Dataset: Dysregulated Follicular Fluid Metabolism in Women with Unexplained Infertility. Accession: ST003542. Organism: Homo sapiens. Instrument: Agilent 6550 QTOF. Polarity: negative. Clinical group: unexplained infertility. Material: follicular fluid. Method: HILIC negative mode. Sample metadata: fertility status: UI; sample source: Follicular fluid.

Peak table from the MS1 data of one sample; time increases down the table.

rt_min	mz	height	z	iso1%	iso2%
12.68	479.115	3.6e3	1	22	-
12.68	166.829	3.0e3	-	-	-
12.68	327.069	2.6e3	-	-	-
12.68	145.011	2.6e3	-	-	-
12.68	249.093	2.5e3	-	-	-
12.68	501.138	1.4e3	-	-	-
12.68	453.130	1.1e3	-	-	-
12.68	253.822	1.0e3	-	-	-
12.68	351.086	9.5e2	-	-	-
12.68	395.094	8.0e2	-	-	-
12.68	271.046	7.6e2	-	-	-
12.68	217.068	6.9e2	-	-	-
12.68	283.088	6.5e2	-	-	-
12.68	310.112	6.3e2	-	-	-
12.68	110.021	4.0e2	-	-	-
12.76	215.019	2.0e3	-	-	-
12.76	443.098	1.5e3	-	-	-
12.76	384.122	1.1e3	-	-	-
12.76	419.061	1.0e3	1	39	-
12.76	313.087	9.9e2	-	-	-
12.76	482.108	8.4e2	-	-	-
12.76	363.067	7.8e2	-	-	-
12.76	235.075	7.3e2	-	-	-
12.76	366.135	6.5e2	-	-	-
12.76	234.983	5.6e2	-	-	-
12.76	457.147	5.6e2	-	-	-
12.76	134.041	5.3e2	-	-	-
12.76	179.837	4.5e2	-	-	-
12.81	455.079	2.6e3	1	17	-
12.81	113.021	1.8e3	-	-	-
12.81	429.082	9.3e2	-	-	-
12.81	294.989	8.9e2	-	-	-
12.81	436.070	8.1e2	-	-	-
12.81	381.080	6.5e2	-	-	-
12.87	437.067	2.0e3	1	36	-
12.87	473.108	9.9e2	-	-	-
12.87	171.015	6.2e2	-	-	-
12.87	216.084	5.2e2	-	-	-
12.91	275.048	2.4e3	-	-	-
12.91	349.053	1.4e3	-	-	-
12.91	298.030	4.7e2	-	-	-
12.91	619.128	3.1e2	-	-	-
12.95	148.030	2.8e3	-	-	-
12.95	151.057	1.9e3	-	-	-
12.95	404.045	1.9e3	-	-	-
12.95	315.879	1.8e3	-	-	-
12.95	316.885	6.8e2	-	-	-
12.95	285.937	6.5e2	-	-	-
12.95	253.016	5.7e2	-	-	-
12.97	103.001	3.2e3	-	-	-
12.97	422.057	3.1e3	-	-	-
12.97	424.997	1.5e3	-	-	-
12.97	317.876	1.4e3	-	-	-
12.97	561.121	8.7e2	-	-	-
12.97	467.079	8.3e2	-	-	-
12.97	167.030	7.5e2	-	-	-
12.97	351.856	6.3e2	-	-	-
12.97	309.079	5.9e2	-	-	-
12.97	353.853	5.8e2	-	-	-
12.97	279.903	4.5e2	-	-	-
12.97	427.138	4.4e2	-	-	-
13.03	369.097	4.1e3	1	21	-
13.03	198.804	1.2e3	-	-	-
13.03	239.013	8.2e2	-	-	-
13.03	194.024	4.7e2	-	-	-
13.03	457.023	4.2e2	-	-	-
13.03	157.859	3.9e2	-	-	-
13.03	282.906	3.4e2	-	-	-
13.03	431.086	3.0e2	-	-	-
13.07	409.074	1.0e3	-	-	-
13.07	280.910	9.4e2	-	-	-
13.07	289.033	5.1e2	-	-	-
13.07	315.061	3.4e2	-	-	-
13.07	466.083	3.1e2	-	-	-
13.11	555.113	1.4e3	-	-	-
13.11	103.917	5.4e2	-	-	-
13.11	125.897	3.5e2	-	-	-
13.11	291.037	2.8e2	-	-	-
13.13	413.124	3.2e3	1	20	-
13.13	605.148	6.7e2	-	-	-
13.13	407.090	5.2e2	-	-	-
13.13	318.883	4.5e2	-	-	-
13.13	799.122	3.0e2	-	-	-
13.14	459.092	1.9e3	1	24	-
13.14	144.028	6.0e2	-	-	-
13.14	557.094	4.8e2	-	-	-
13.14	549.102	3.6e2	-	-	-
13.14	407.051	3.6e2	-	-	-
13.18	357.078	1.7e3	-	-	-
13.18	359.091	2.7e2	-	-	-
13.26	201.798	4.7e3	-	-	-
13.26	485.144	3.4e3	1	25	-
13.26	545.164	1.7e3	-	-	-
13.26	357.075	1.5e3	-	-	-
13.26	249.056	1.2e3	-	-	-
13.26	373.897	1.1e3	-	-	-
13.26	575.175	8.9e2	-	-	-
13.26	220.050	6.0e2	-	-	-
13.26	419.065	5.6e2	-	-	-
13.26	122.891	4.9e2	-	-	-
13.26	144.992	3.6e2	-	-	-
13.26	616.052	3.4e2	-	-	-
13.30	365.063	5.0e3	-	-	-
13.30	425.068	3.0e3	1	27	-
13.30	255.049	2.6e3	-	-	-
13.30	305.028	1.6e3	-	-	-
13.30	305.058	1.6e3	-	-	-
13.30	495.072	8.7e2	-	-	-
13.30	449.101	8.3e2	-	-	-
13.30	141.016	3.6e2	-	-	-
13.34	487.086	2.1e3	1	22	-
13.34	334.041	2.0e3	-	-	-
13.34	367.063	1.4e3	-	-	-
13.34	443.132	1.2e3	-	-	-
13.34	279.048	9.1e2	-	-	-
13.34	457.077	8.7e2	-	-	-
13.34	238.046	4.6e2	-	-	-
13.43	325.106	1.6e3	-	-	-
13.43	413.089	1.1e3	-	-	-
13.43	503.118	8.2e2	-	-	-
13.43	187.021	7.4e2	-	-	-
13.43	533.134	6.9e2	-	-	-
13.43	517.132	4.5e2	-	-	-
13.43	174.041	4.1e2	-	-	-
13.43	657.150	4.0e2	-	-	-
13.43	543.096	4.0e2	-	-	-
13.43	157.859	3.7e2	-	-	-
13.47	105.016	4.9e3	-	-	-
13.47	421.073	2.2e3	-	-	-
13.47	325.108	1.9e3	-	-	-
13.47	473.141	1.8e3	-	-	-
13.47	218.099	1.2e3	-	-	-
13.47	335.101	9.2e2	-	-	-
13.47	387.105	7.3e2	-	-	-
13.47	324.124	6.0e2	-	-	-
13.47	168.027	5.5e2	-	-	-
13.47	509.553	5.4e2	-	-	-
13.47	179.837	3.3e2	-	-	-
13.51	325.074	1.2e3	-	-	-
13.51	137.030	1.0e3	-	-	-
13.51	371.113	1.0e3	-	-	-
13.51	307.061	9.8e2	-	-	-
13.51	489.103	8.0e2	-	-	-
13.51	390.976	6.6e2	-	-	-
13.51	422.069	6.4e2	-	-	-
13.51	202.051	5.3e2	-	-	-
13.51	208.051	5.0e2	-	-	-
13.51	250.037	4.0e2	-	-	-
13.51	146.864	3.6e2	-	-	-
13.51	343.059	3.4e2	-	-	-
13.51	115.918	3.3e2	-	-	-
13.58	313.027	3.0e3	-	-	-
13.58	117.016	2.1e3	-	-	-
13.58	301.086	1.7e3	-	-	-
13.58	737.225	1.4e3	-	-	-
13.58	371.087	1.1e3	-	-	-
13.58	298.031	4.5e2	-	-	-
13.65	379.064	4.7e3	1	19	-
13.65	253.050	1.4e3	-	-	-
13.65	378.067	1.3e3	-	-	-
13.65	217.845	1.1e3	-	-	-
13.65	223.077	1.1e3	-	-	-
13.65	248.039	9.8e2	-	-	-
13.65	633.180	8.0e2	-	-	-
13.65	253.016	7.6e2	-	-	-
13.65	381.091	7.5e2	-	-	-
13.65	477.082	6.8e2	-	-	-
13.65	111.042	5.4e2	-	-	-
13.65	352.087	5.2e2	-	-	-
13.65	244.050	5.1e2	-	-	-
13.65	735.209	5.1e2	-	-	-
13.65	531.145	4.9e2	-	-	-
13.65	527.086	4.8e2	-	-	-
13.65	442.060	4.6e2	-	-	-
13.65	386.095	3.0e2	-	-	-
13.69	161.041	3.7e3	-	-	-
13.69	173.042	3.2e3	-	-	-
13.69	501.137	2.8e3	1	23	-
13.69	230.099	2.3e3	-	-	-
13.69	457.110	1.8e3	-	-	-
13.69	266.082	1.7e3	-	-	-
13.69	162.014	1.6e3	-	-	-
13.69	495.102	1.1e3	-	-	-
13.69	329.085	9.9e2	-	-	-
13.69	158.079	9.2e2	-	-	-
13.69	433.069	7.6e2	-	-	-
13.69	211.024	7.0e2	-	-	-
13.69	337.920	6.8e2	-	-	-
13.69	283.035	6.2e2	-	-	-
13.69	241.034	5.8e2	-	-	-
13.69	269.008	5.0e2	-	-	-
13.69	314.027	4.3e2	-	-	-
13.69	181.834	4.0e2	-	-	-
13.69	134.973	3.9e2	-	-	-
13.69	410.082	3.5e2	-	-	-
13.69	122.022	3.2e2	-	-	-
13.76	383.113	2.5e3	-	-	-
13.76	277.051	1.5e3	-	-	-
13.76	441.191	1.1e3	-	-	-
13.76	235.043	9.5e2	-	-	-
13.76	389.103	8.8e2	-	-	-
13.76	459.127	8.6e2	-	-	-
13.76	347.080	8.5e2	-	-	-
13.76	172.838	6.3e2	-	-	-
13.76	119.032	6.2e2	-	-	-
13.76	293.045	5.9e2	-	-	-
13.76	419.098	5.6e2	-	-	-
13.76	236.911	5.5e2	-	-	-
13.76	325.011	5.2e2	-	-	-
13.76	265.087	5.0e2	-	-	-
13.76	276.044	5.0e2	-	-	-
13.76	156.940	4.9e2	-	-	-
13.76	183.002	4.0e2	-	-	-
13.76	507.060	3.8e2	-	-	-
13.76	515.117	3.5e2	-	-	-
13.80	249.035	2.5e3	-	-	-
13.80	471.126	1.8e3	-	-	-
13.80	399.106	1.7e3	-	-	-
13.80	398.102	1.2e3	-	-	-
13.80	353.139	9.6e2	-	-	-
13.80	299.074	9.0e2	-	-	-
13.80	217.028	7.8e2	-	-	-
13.80	235.039	7.7e2	-	-	-
13.80	174.835	6.8e2	-	-	-
13.80	119.047	6.2e2	-	-	-
13.80	172.833	6.1e2	-	-	-
13.80	136.988	5.4e2	-	-	-
13.80	340.067	5.4e2	-	-	-
13.80	203.051	5.3e2	-	-	-
13.80	325.017	5.0e2	-	-	-
13.80	197.046	5.0e2	-	-	-
13.80	109.026	4.2e2	-	-	-
13.80	146.041	4.1e2	-	-	-
13.80	571.124	4.0e2	-	-	-
13.80	212.964	3.9e2	-	-	-
13.80	210.972	3.5e2	-	-	-
13.85	323.072	1.6e3	-	-	-
13.85	337.047	1.3e3	-	-	-
13.85	385.092	1.3e3	-	-	-
13.85	274.047	9.1e2	-	-	-
13.85	317.091	8.5e2	-	-	-
13.85	487.056	5.8e2	-	-	-
13.85	416.118	5.7e2	-	-	-
13.85	288.064	5.3e2	-	-	-
13.85	134.043	4.8e2	-	-	-
13.85	291.095	4.7e2	-	-	-
13.85	445.065	4.7e2	-	-	-
13.85	811.224	4.6e2	-	-	-
13.85	332.064	4.4e2	-	-	-
13.85	361.067	4.4e2	-	-	-
13.85	151.057	3.7e2	-	-	-
13.85	529.109	3.3e2	-	-	-
13.93	333.054	4.5e3	-	-	-
13.93	236.073	2.6e3	-	-	-
13.93	355.081	2.2e3	-	-	-
13.93	401.085	1.0e3	-	-	-
13.93	337.071	1.0e3	-	-	-
13.93	306.113	9.7e2	-	-	-
13.93	239.001	5.8e2	-	-	-
13.93	405.096	5.4e2	-	-	-
13.93	144.867	3.4e2	-	-	-
13.93	650.068	3.2e2	-	-	-
13.98	209.062	3.6e3	-	-	-
13.98	309.059	3.6e3	-	-	-
13.98	353.083	2.7e3	-	-	-
13.98	381.064	1.9e3	-	-	-
13.98	429.117	1.5e3	1	31	-
13.98	278.051	1.1e3	-	-	-
13.98	463.074	7.7e2	-	-	-
13.98	202.051	5.8e2	-	-	-
13.98	266.055	5.7e2	-	-	-
13.98	354.091	4.9e2	-	-	-
13.98	140.032	4.9e2	-	-	-
13.98	368.079	4.8e2	-	-	-
14.04	279.048	4.8e3	1	11	-
14.04	287.039	1.9e3	-	-	-
14.04	308.061	9.9e2	-	-	-
14.04	338.070	7.0e2	-	-	-
14.04	415.063	6.4e2	-	-	-
14.04	201.830	4.2e2	-	-	-
14.04	289.032	3.1e2	-	-	-
14.11	334.041	3.0e3	-	-	-
14.11	549.122	1.7e3	-	-	-
14.11	152.993	1.1e3	-	-	-
14.11	261.887	5.5e2	-	-	-
14.14	489.139	7.5e2	-	-	-
14.14	369.007	6.2e2	-	-	-
14.14	198.987	3.4e2	-	-	-
14.27	439.082	1.0e3	-	-	-
14.27	424.996	7.1e2	-	-	-
14.27	285.937	4.5e2	-	-	-
14.27	280.911	4.0e2	-	-	-
14.33	390.030	2.6e3	-	-	-
14.33	436.072	6.7e2	-	-	-
14.33	200.801	6.7e2	-	-	-
14.33	194.023	5.8e2	-	-	-
14.33	299.040	5.0e2	-	-	-
14.33	405.026	4.5e2	-	-	-
14.37	437.067	2.1e3	-	-	-
14.37	519.145	1.8e3	-	-	-
14.37	483.072	7.6e2	-	-	-
14.37	203.794	5.3e2	-	-	-
14.44	243.013	3.9e3	1	12	-
14.44	475.089	1.5e3	-	-	-
14.44	308.093	7.5e2	-	-	-
14.44	451.066	5.1e2	-	-	-
14.49	364.051	2.0e3	-	-	-
14.49	445.075	1.9e3	-	-	-
14.49	349.053	1.2e3	-	-	-
14.49	193.048	8.7e2	-	-	-
14.49	144.042	3.3e2	-	-	-
14.54	163.019	2.1e3	-	-	-
14.54	441.097	1.7e3	-	-	-
14.54	457.092	1.7e3	-	-	-
14.54	133.010	1.3e3	-	-	-
14.54	487.101	1.1e3	-	-	-
14.54	591.165	6.4e2	-	-	-
14.54	217.029	5.7e2	-	-	-
14.54	427.085	5.4e2	-	-	-
14.54	403.100	5.4e2	-	-	-
14.54	531.123	4.8e2	-	-	-
14.62	433.112	2.8e3	-	-	-
14.62	321.077	2.2e3	-	-	-
14.62	278.082	1.2e3	-	-	-
14.62	338.074	1.1e3	-	-	-
14.62	292.098	9.9e2	-	-	-
14.62	143.031	7.8e2	-	-	-
14.62	235.041	7.2e2	-	-	-
14.62	421.061	6.3e2	-	-	-
14.66	146.042	2.3e3	-	-	-
14.66	449.107	1.5e3	-	-	-
14.66	303.067	1.3e3	-	-	-
14.66	517.130	9.8e2	-	-	-
14.66	128.032	9.7e2	-	-	-
14.66	403.049	7.7e2	-	-	-
14.66	679.185	7.5e2	-	-	-
14.70	415.048	3.9e3	1	21	-
14.70	549.139	2.3e3	1	29	-
14.70	319.910	1.3e3	-	-	-
14.70	361.092	1.1e3	-	-	-
14.70	285.932	7.6e2	-	-	-
14.70	119.031	4.4e2	-	-	-
14.70	456.099	3.4e2	-	-	-
14.77	433.059	3.5e3	1	21	24
14.77	445.111	1.8e3	1	22	-
14.77	100.009	9.1e2	-	-	-
14.77	293.028	8.6e2	-	-	-
14.77	511.035	8.5e2	-	-	-
14.77	321.907	6.9e2	-	-	-
14.77	625.104	5.2e2	-	-	-
14.77	415.098	4.8e2	-	-	-
14.77	293.060	4.2e2	-	-	-
14.77	122.891	3.1e2	-	-	-
14.77	631.123	3.1e2	-	-	-
14.82	103.917	7.1e2	-	-	-
14.82	151.058	5.9e2	-	-	-
14.82	553.154	5.6e2	-	-	-
14.82	298.026	4.0e2	-	-	-
14.83	283.934	2.1e3	1	18	-
14.83	141.016	1.0e3	-	-	-
14.83	561.139	6.4e2	-	-	-
14.83	131.026	6.4e2	-	-	-
14.83	551.139	4.6e2	-	-	-
14.83	266.055	4.0e2	-	-	-
14.83	636.052	4.0e2	-	-	-
14.87	413.084	2.6e3	1	21	-
14.87	299.020	1.2e3	-	-	-
14.94	333.084	3.2e2	-	-	-
14.99	313.071	1.2e3	-	-	-
14.99	196.807	1.1e3	-	-	-
14.99	323.055	4.4e2	-	-	-
14.99	575.137	3.5e2	-	-	-
14.99	419.072	2.8e2	-	-	-
15.01	429.029	1.6e3	-	-	-
15.01	545.110	8.9e2	-	-	-
15.01	203.795	4.9e2	-	-	-
15.02	411.017	5.2e2	-	-	-
15.02	238.048	4.5e2	-	-	-
15.05	409.054	9.2e2	-	-	-
15.05	253.011	4.4e2	-	-	-
15.05	437.068	4.2e2	-	-	-
15.11	429.088	7.0e2	-	-	-
15.11	351.856	4.1e2	-	-	-
15.16	309.168	4.4e2	-	-	-
15.16	384.990	3.3e2	-	-	-
15.17	353.852	4.5e2	-	-	-
15.17	299.947	3.4e2	-	-	-
15.17	309.078	3.1e2	-	-	-
15.19	424.996	1.1e3	-	-	-
15.19	164.923	5.5e2	-	-	-
15.21	457.168	5.7e2	-	-	-
15.21	441.084	5.5e2	-	-	-
15.21	226.062	4.2e2	-	-	-
15.21	174.055	3.7e2	-	-	-
15.21	287.003	3.5e2	-	-	-
15.21	507.092	3.5e2	-	-	-
15.21	208.910	3.0e2	-	-	-
15.24	391.026	4.0e3	1	18	-
15.24	315.879	1.5e3	-	-	-
15.24	390.029	1.2e3	-	-	-
